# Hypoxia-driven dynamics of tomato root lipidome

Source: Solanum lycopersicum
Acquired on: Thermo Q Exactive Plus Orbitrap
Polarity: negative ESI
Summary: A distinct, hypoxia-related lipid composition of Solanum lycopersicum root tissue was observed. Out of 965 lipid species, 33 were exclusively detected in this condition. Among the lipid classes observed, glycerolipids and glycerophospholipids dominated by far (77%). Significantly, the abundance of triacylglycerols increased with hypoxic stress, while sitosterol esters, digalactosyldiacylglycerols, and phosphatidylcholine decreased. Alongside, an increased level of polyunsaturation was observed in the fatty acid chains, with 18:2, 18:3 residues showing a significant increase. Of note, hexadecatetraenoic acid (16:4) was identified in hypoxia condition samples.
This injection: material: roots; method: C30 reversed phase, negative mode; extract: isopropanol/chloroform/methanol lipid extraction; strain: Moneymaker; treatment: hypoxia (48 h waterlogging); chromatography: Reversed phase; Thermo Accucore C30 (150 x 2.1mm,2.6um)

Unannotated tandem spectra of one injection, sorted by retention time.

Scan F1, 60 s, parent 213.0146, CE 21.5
92.9265;19
96.9586;18
115.0747;21
118.9223;15
141.0903;19
145.0857;111
151.1115;26
154.9177;67
168.9883;17
169.0849;28
169.1223;108
171.0652;52
176.8999;15
180.8584;89
195.0651;20
195.1014;16
197.9910;347
213.0145;999

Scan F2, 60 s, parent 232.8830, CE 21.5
57.0330;74
72.9915;41
83.0123;42
85.0279;60
96.9585;751
99.0072;164
103.0385;46
111.0073;95
115.0022;50
129.0179;214
145.0130;53
164.9464;445
186.9285;999

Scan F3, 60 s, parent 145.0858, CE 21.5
99.0800;205
99.9242;42
100.9321;512
101.0592;51
101.9324;63
115.9192;999
116.9194;107
145.0857;390

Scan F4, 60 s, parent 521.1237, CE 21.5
57.9039;56
71.0841;20
96.9586;55
112.9842;84
129.0543;11
158.9742;11
163.0024;105
180.9718;32
243.1599;37
248.9599;84
280.0375;247
281.0456;13
287.1496;22
315.1270;92
316.9481;15
462.7599;13
521.1237;999

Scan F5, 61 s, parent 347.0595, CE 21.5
68.9942;72
112.9841;999

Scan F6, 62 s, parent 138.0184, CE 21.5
94.0361;8
108.0201;105
138.0181;999

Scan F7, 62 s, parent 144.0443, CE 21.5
99.0800;57
100.9321;368
115.9193;999
144.0442;675

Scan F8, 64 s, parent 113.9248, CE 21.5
67.9055;14
68.9942;323
69.9975;273
97.9298;77
113.9248;999

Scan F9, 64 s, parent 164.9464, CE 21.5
96.9585;999

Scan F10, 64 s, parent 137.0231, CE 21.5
93.0329;15
99.9242;7
108.0201;12
137.0230;999

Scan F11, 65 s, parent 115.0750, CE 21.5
68.9943;133
97.9298;63
99.0434;70
99.9242;999
115.0750;364

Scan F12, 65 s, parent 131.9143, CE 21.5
70.9223;48
99.9242;198
100.9322;51
115.9192;999

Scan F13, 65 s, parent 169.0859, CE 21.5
125.0957;999
169.0859;285

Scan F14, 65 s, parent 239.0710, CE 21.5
69.9879;31
69.9922;29
93.0331;248
96.9585;297
151.1115;17
154.0627;13
195.1383;150
223.0278;16
239.0708;999

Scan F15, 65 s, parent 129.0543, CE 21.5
67.0172;397
83.1055;405
85.0278;597
99.9243;999
121.1324;505
129.0544;694

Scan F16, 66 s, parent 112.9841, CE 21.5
68.9942;999
112.9842;93

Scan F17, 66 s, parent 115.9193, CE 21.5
70.6283;18
99.9242;105
115.9192;999

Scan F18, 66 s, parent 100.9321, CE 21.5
99.9242;355
100.9026;6
100.9245;522
100.9321;999
100.9521;8
100.9584;25
100.9641;7
101.0593;29

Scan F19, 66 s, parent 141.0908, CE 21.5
99.0799;49
103.9903;7
141.0908;999

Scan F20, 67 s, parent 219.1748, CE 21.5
57.0329;17
83.0123;11
85.0278;35
96.9585;70
98.9543;87
98.9625;16
99.0074;60
111.0072;30
112.9845;9
129.0179;102
157.8841;8
158.8838;8
159.8928;14
173.0085;21
173.1174;30
186.8868;11
187.8875;19
219.1747;999

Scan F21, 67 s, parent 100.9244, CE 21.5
83.9293;13
94.0988;10
100.9245;999

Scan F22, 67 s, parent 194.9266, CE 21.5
96.9585;999
194.9266;99

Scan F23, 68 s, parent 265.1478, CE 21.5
96.9583;14
265.1476;999

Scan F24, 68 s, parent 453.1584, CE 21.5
100.9322;174
115.9192;347
158.9743;999

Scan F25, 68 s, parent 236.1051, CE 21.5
192.1151;18
218.0939;9
236.1049;999

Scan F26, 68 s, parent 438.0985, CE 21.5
99.9242;256
100.9320;219
115.9193;544
116.9273;212
144.9221;755
171.9459;85
320.0721;50
358.0884;182
393.1009;999

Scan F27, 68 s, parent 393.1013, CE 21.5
69.0464;113
96.9585;12
98.9543;14
99.9242;33
100.9242;11
112.9840;7
115.9191;11
116.9270;42
171.9457;121
172.9527;15
320.0720;57
321.0743;8
336.0297;25
337.0396;5
347.1840;5
375.0891;29
393.1009;999

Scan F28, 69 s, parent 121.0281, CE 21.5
58.6111;10
69.6860;70
69.6904;60
97.2661;13
121.0280;999

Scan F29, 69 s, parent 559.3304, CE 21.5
265.1476;999

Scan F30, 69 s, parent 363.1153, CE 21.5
96.9585;999
265.1476;257

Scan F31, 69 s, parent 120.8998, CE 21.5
79.0751;295
111.9602;356
120.8995;999

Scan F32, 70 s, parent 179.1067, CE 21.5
178.8432;12
178.8578;7
179.0312;8
179.0733;11
179.1067;999
179.1403;11

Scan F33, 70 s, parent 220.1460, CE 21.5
71.0486;7
121.0280;6
177.0912;6
220.1462;999

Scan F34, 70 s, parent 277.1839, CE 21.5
79.9568;13
277.1840;999

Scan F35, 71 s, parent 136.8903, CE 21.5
136.8904;999
136.9123;8
136.9425;7
137.0231;48

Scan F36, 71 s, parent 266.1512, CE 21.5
96.9583;11
266.1509;999

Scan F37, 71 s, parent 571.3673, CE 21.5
277.1840;999

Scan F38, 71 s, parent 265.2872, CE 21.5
79.9567;439
96.9583;999

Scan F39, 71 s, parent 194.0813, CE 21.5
91.9298;148
96.9585;999
103.9298;52
147.9199;125
149.9356;92
194.0808;197

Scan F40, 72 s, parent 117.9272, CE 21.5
99.9242;439
100.9245;82
101.9226;31
117.9271;999

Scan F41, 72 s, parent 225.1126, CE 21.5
179.1067;999
181.1587;41

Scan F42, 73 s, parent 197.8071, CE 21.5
116.9272;20
117.9271;68
154.8938;17
160.8408;81
162.8379;230
197.8071;999

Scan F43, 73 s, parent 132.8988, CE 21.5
100.9320;63
115.9192;999
132.8988;452

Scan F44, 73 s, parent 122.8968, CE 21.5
53.0173;999
62.9157;763
73.0567;821

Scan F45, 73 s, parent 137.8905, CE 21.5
63.9718;13
99.9243;17
108.0198;18
137.8903;999

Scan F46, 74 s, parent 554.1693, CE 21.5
100.9321;120
115.9193;275
158.9743;999

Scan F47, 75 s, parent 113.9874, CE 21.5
68.9942;999
69.9975;916
97.9298;400
99.1265;48
113.9874;240

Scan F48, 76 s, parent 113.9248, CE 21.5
58.9579;13
68.9942;261
69.9975;218
70.9723;14
97.9298;124
113.9248;999

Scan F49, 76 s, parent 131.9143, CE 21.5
99.9242;145
100.9321;51
115.9193;999

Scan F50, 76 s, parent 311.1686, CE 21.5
139.1116;72
171.1016;394
185.1172;23
193.1220;21
201.1117;85
211.1329;18
275.2006;33
293.2120;219
311.1682;999

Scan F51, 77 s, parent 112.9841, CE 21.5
68.9942;999
112.9841;107

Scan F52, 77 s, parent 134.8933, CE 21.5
99.9241;8
117.9176;7
134.8933;999

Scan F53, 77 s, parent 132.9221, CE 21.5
100.9321;67
115.9192;999
116.9194;44
132.9220;207

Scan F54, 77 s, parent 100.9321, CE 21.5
83.9293;6
100.9321;999

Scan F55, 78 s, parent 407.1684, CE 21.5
68.9941;65
112.9841;999

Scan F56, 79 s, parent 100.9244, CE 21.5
99.9242;411
100.9005;5
100.9245;508
100.9321;999
100.9596;5
100.9668;6

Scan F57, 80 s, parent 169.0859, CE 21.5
70.0535;87
70.0575;334
71.0486;67
125.0958;999
134.8932;349
169.0861;319

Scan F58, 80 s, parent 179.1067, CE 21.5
115.9192;13
179.1067;999

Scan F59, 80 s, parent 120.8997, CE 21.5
54.0288;753
92.0452;814
114.9040;999

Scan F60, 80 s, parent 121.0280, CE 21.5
69.3466;17
69.5975;15
69.7474;220
89.7158;19
97.2659;17
105.2066;14
110.4189;16
121.0280;999
